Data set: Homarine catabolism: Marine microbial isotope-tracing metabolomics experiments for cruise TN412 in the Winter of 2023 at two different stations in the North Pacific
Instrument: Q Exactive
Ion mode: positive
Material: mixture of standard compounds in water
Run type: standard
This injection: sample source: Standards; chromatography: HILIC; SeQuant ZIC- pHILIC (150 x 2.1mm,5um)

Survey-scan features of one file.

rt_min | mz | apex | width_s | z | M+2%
20.31 | 503.913 | 2.6e4 | 12 | - | -
20.33 | 163.076 | 3.2e4 | 21 | - | -
20.34 | 77.039 | 6.1e4 | 5 | - | -
20.36 | 94.546 | 9.0e4 | 9 | - | -
20.37 | 328.978 | 2.8e4 | 152 | - | -
20.37 | 312.041 | 2.6e4 | 7 | - | -
20.41 | 229.199 | 2.5e4 | 7 | - | -
20.41 | 60.058 | 2.5e4 | 26 | - | -
20.42 | 102.022 | 2.1e5 | 53 | - | -
20.42 | 85.077 | 1.7e5 | 7 | - | -
20.42 | 158.154 | 3.4e4 | 9 | - | -
20.45 | 112.051 | 4.6e4 | 33 | - | -
20.50 | 123.067 | 4.8e4 | 29 | - | -
20.54 | 94.546 | 9.2e4 | 16 | - | -
20.58 | 143.107 | 2.7e4 | 18 | - | -
20.59 | 98.985 | 2.5e4 | 7 | - | -
20.61 | 272.970 | 2.5e4 | 85 | - | -
20.64 | 62.061 | 2.0e5 | 182 | - | -
20.64 | 74.061 | 2.0e5 | 15 | - | -
20.64 | 60.058 | 2.6e4 | 14 | - | -
20.65 | 124.087 | 1.4e5 | 135 | - | -
20.65 | 77.039 | 7.1e4 | 21 | - | -
20.67 | 126.041 | 6.7e4 | 97 | - | -
20.68 | 94.546 | 8.8e4 | 9 | - | -
20.68 | 247.961 | 2.9e4 | 103 | - | -
20.70 | 118.035 | 1.7e5 | 30 | - | -
20.70 | 97.065 | 2.7e4 | 22 | - | -
20.75 | 103.087 | 7.8e4 | 4 | - | -
20.76 | 98.995 | 4.3e4 | 58 | - | -
20.76 | 112.051 | 3.6e4 | 47 | - | -
20.76 | 148.087 | 2.6e4 | 22 | - | -
20.78 | 88.076 | 2.1e5 | 85 | - | -
20.82 | 99.532 | 7.0e4 | 84 | - | -
20.84 | 60.058 | 3.3e4 | 9 | - | -
20.87 | 94.546 | 7.7e4 | 12 | - | -
20.90 | 83.061 | 2.2e5 | 13 | - | -
20.96 | 84.045 | 2.7e4 | 46 | - | -
20.98 | 103.087 | 7.3e4 | 6 | - | -
20.98 | 125.071 | 6.7e4 | 55 | - | -
20.99 | 85.077 | 1.4e5 | 9 | - | -
20.99 | 87.092 | 3.2e4 | 6 | - | -
21.06 | 94.546 | 9.5e4 | 19 | - | -
21.10 | 329.964 | 2.5e4 | 64 | - | -
21.13 | 90.092 | 1.1e5 | 333 | - | -
21.16 | 178.986 | 2.7e4 | 32 | - | -
21.18 | 116.002 | 1.6e5 | 355 | - | -
21.20 | 94.546 | 9.2e4 | 18 | - | -
21.20 | 103.051 | 5.9e4 | 12 | - | -
21.21 | 118.035 | 1.7e5 | 34 | - | -
21.23 | 113.096 | 2.5e4 | 11 | - | -
21.23 | 89.060 | 2.4e4 | 18 | - | -
21.24 | 153.091 | 2.5e4 | 86 | - | -
21.27 | 102.022 | 2.1e5 | 16 | - | -
21.32 | 140.004 | 2.2e5 | 52 | - | -
21.33 | 90.526 | 6.5e4 | 21 | - | -
21.38 | 83.061 | 2.4e5 | 78 | - | -
21.38 | 139.988 | 3.6e4 | 36 | - | -
21.38 | 221.024 | 2.8e4 | 19 | - | -
21.40 | 85.077 | 1.6e5 | 4 | - | -
21.40 | 88.113 | 6.0e4 | 390 | - | -
21.41 | 140.997 | 6.2e4 | 154 | - | -
21.43 | 115.964 | 2.6e4 | 42 | - | -
21.43 | 149.060 | 2.6e4 | 32 | - | -
21.46 | 118.035 | 1.8e5 | 15 | - | -
21.46 | 77.039 | 7.5e4 | 76 | - | -
21.46 | 115.076 | 2.6e4 | 129 | - | -
21.47 | 94.546 | 8.0e4 | 14 | - | -
21.49 | 89.035 | 2.7e4 | 110 | - | -
21.52 | 103.087 | 7.5e4 | 6 | - | -
21.52 | 140.082 | 6.7e4 | 127 | - | -
21.54 | 74.061 | 2.5e5 | 66 | - | -
21.55 | 120.024 | 2.9e4 | 28 | - | -
21.58 | 102.022 | 2.3e5 | 34 | - | -
21.60 | 142.004 | 2.8e4 | 8 | - | -
21.60 | 523.896 | 2.5e4 | 53 | - | -
21.64 | 87.056 | 6.0e4 | 227 | - | -
21.66 | 140.004 | 1.8e5 | 4 | - | -
21.67 | 118.035 | 2.0e5 | 32 | - | -
21.67 | 112.051 | 4.6e4 | 23 | - | -
21.67 | 437.997 | 2.8e4 | 9 | - | -
21.71 | 94.546 | 9.0e4 | 6 | - | -
21.71 | 244.191 | 2.6e4 | 12 | - | -
21.74 | 99.041 | 2.5e4 | 33 | - | -
21.78 | 71.030 | 3.6e4 | 12 | - | -
21.80 | 153.077 | 3.0e4 | 52 | - | -
21.80 | 154.098 | 2.7e4 | 11 | - | -
21.81 | 154.044 | 2.5e4 | 11 | - | -
21.89 | 177.055 | 4.6e4 | 80 | - | -
21.97 | 124.087 | 1.2e5 | 21 | - | -
21.97 | 87.092 | 3.8e4 | 5 | - | -
21.97 | 127.076 | 2.5e4 | 106 | - | -
22.00 | 94.546 | 1.0e5 | 20 | - | -
22.03 | 112.062 | 1.7e5 | 14 | - | -
22.03 | 100.076 | 1.7e5 | 236 | - | -
22.03 | 96.045 | 6.6e4 | 16 | - | -
22.03 | 159.022 | 5.4e4 | 9 | - | -
22.03 | 120.056 | 4.6e4 | 6 | - | -
22.03 | 223.097 | 4.5e4 | 41 | - | -
22.05 | 85.077 | 1.4e5 | 9 | - | -
22.05 | 80.050 | 6.3e4 | 45 | - | -
22.05 | 96.056 | 4.7e4 | 23 | - | -
22.05 | 85.051 | 4.0e4 | 9 | - | -
22.05 | 137.057 | 2.5e4 | 5 | - | -
22.05 | 113.046 | 2.5e4 | 17 | - | -
22.06 | 122.072 | 9.2e4 | 103 | - | -
22.06 | 96.089 | 6.9e4 | 68 | - | -
22.06 | 69.045 | 3.9e4 | 26 | - | -
22.06 | 213.078 | 2.7e4 | 30 | - | -
22.06 | 73.040 | 2.4e4 | 25 | - | -
22.08 | 99.988 | 2.4e4 | 17 | - | -
22.12 | 144.982 | 7.2e4 | 105 | - | -
22.14 | 136.062 | 5.4e4 | 113 | - | -
22.14 | 308.990 | 2.6e4 | 8 | - | -
22.17 | 92.037 | 1.6e5 | 50 | - | -
22.19 | 229.073 | 2.7e4 | 44 | - | -
22.19 | 185.026 | 2.5e4 | 25 | - | -
22.19 | 253.952 | 2.4e4 | 52 | - | -
22.22 | 228.196 | 1.1e5 | 551 | - | -
22.23 | 136.022 | 7.1e4 | 56 | - | -
22.23 | 104.908 | 3.0e4 | 22 | - | -
22.28 | 94.546 | 7.1e4 | 15 | - | -
22.32 | 122.007 | 1.6e5 | 87 | - | -
22.32 | 149.082 | 3.1e4 | 66 | - | -
22.32 | 149.060 | 2.5e4 | 56 | - | -
22.32 | 167.068 | 2.5e4 | 34 | - | -
22.32 | 89.060 | 2.4e4 | 147 | - | -
22.37 | 91.051 | 3.4e4 | 11 | - | -
22.39 | 74.061 | 2.5e5 | 28 | - | -
22.42 | 88.076 | 2.4e5 | 103 | - | -
22.43 | 134.071 | 2.4e4 | 39 | - | -
22.48 | 94.546 | 9.5e4 | 19 | - | -
22.53 | 220.920 | 2.7e4 | 37 | - | -
22.53 | 234.186 | 2.6e4 | 34 | - | -
22.59 | 126.066 | 4.8e4 | 192 | - | -
22.60 | 87.092 | 1.1e5 | 4 | - | -
22.60 | 94.546 | 7.0e4 | 9 | - | -
22.60 | 102.067 | 6.1e4 | 4 | - | -
22.60 | 119.082 | 2.8e4 | 26 | - | -
22.60 | 118.123 | 2.4e4 | 212 | - | -
22.62 | 213.973 | 2.4e4 | 7 | - | -
22.65 | 120.033 | 3.6e4 | 29 | - | -
22.65 | 215.972 | 2.5e4 | 22 | - | -
22.65 | 178.986 | 2.5e4 | 21 | - | -
22.67 | 181.122 | 3.1e4 | 44 | - | -
22.70 | 83.061 | 2.2e5 | 5 | - | -
22.70 | 179.093 | 2.6e4 | 31 | - | -
22.71 | 97.077 | 1.7e5 | 6 | - | -
22.71 | 112.087 | 8.1e4 | 10 | - | -
22.71 | 111.092 | 7.0e4 | 8 | - | -
22.71 | 109.076 | 5.0e4 | 4 | - | -
22.71 | 108.056 | 4.6e4 | 10 | - | -
22.71 | 128.954 | 3.4e4 | 7 | - | -
22.71 | 99.067 | 3.3e4 | 39 | - | -
22.71 | 166.098 | 2.9e4 | 37 | - | -
22.71 | 151.098 | 2.5e4 | 32 | - | -
22.73 | 98.061 | 3.3e4 | 13 | - | -
22.74 | 112.062 | 1.0e5 | 17 | - | -
22.74 | 96.056 | 4.8e4 | 9 | - | -
22.74 | 319.115 | 3.2e4 | 13 | - | -
22.74 | 159.022 | 3.1e4 | 10 | - | -
22.76 | 96.081 | 3.1e4 | 43 | - | -
22.77 | 87.092 | 7.2e4 | 7 | - | -
22.77 | 100.087 | 5.0e4 | 6 | - | -
22.77 | 117.103 | 3.3e4 | 8 | - | -
22.79 | 88.024 | 2.9e4 | 6 | - | -
22.80 | 115.051 | 2.8e4 | 38 | - | -
22.80 | 517.892 | 2.5e4 | 4 | - | -
22.85 | 119.082 | 2.9e4 | 7 | - | -
22.85 | 157.122 | 2.5e4 | 8 | - | -
22.87 | 99.532 | 8.1e4 | 88 | - | -
22.87 | 241.155 | 3.0e4 | 83 | - | -
22.88 | 124.051 | 3.9e4 | 152 | - | -
22.88 | 253.952 | 2.9e4 | 47 | - | -
22.88 | 127.050 | 2.4e4 | 17 | - | -
22.90 | 74.061 | 2.5e5 | 14 | 1 | -
22.91 | 79.019 | 3.7e4 | 19 | - | -
22.94 | 69.045 | 1.4e5 | 4 | - | -
22.94 | 87.092 | 1.3e5 | 6 | - | -
22.94 | 102.067 | 6.9e4 | 5 | - | -
22.94 | 156.077 | 3.3e4 | 11 | - | -
22.94 | 115.087 | 2.8e4 | 16 | - | -
22.94 | 143.082 | 2.8e4 | 11 | - | -
22.97 | 104.071 | 2.4e5 | 33 | - | -
22.97 | 143.040 | 7.6e4 | 178 | - | -
22.99 | 73.533 | 4.2e4 | 27 | - | -
22.99 | 172.946 | 3.5e4 | 37 | - | -
22.99 | 517.892 | 2.6e4 | 16 | - | -
23.02 | 94.546 | 9.2e4 | 5 | - | -
23.02 | 213.972 | 3.2e4 | 23 | - | -
23.02 | 197.995 | 3.1e4 | 19 | - | -
23.02 | 229.950 | 2.6e4 | 24 | - | -
23.04 | 501.914 | 4.1e4 | 45 | - | -
23.04 | 167.068 | 2.5e4 | 26 | - | -
23.05 | 128.954 | 9.1e4 | 6 | - | -
23.05 | 334.090 | 3.0e4 | 20 | - | -
23.05 | 119.090 | 2.9e4 | 50 | - | -
23.05 | 301.952 | 2.4e4 | 32 | - | -
23.08 | 329.964 | 2.7e4 | 87 | - | -
23.10 | 269.011 | 1.3e5 | 118 | - | -
23.10 | 129.066 | 3.1e4 | 18 | - | -
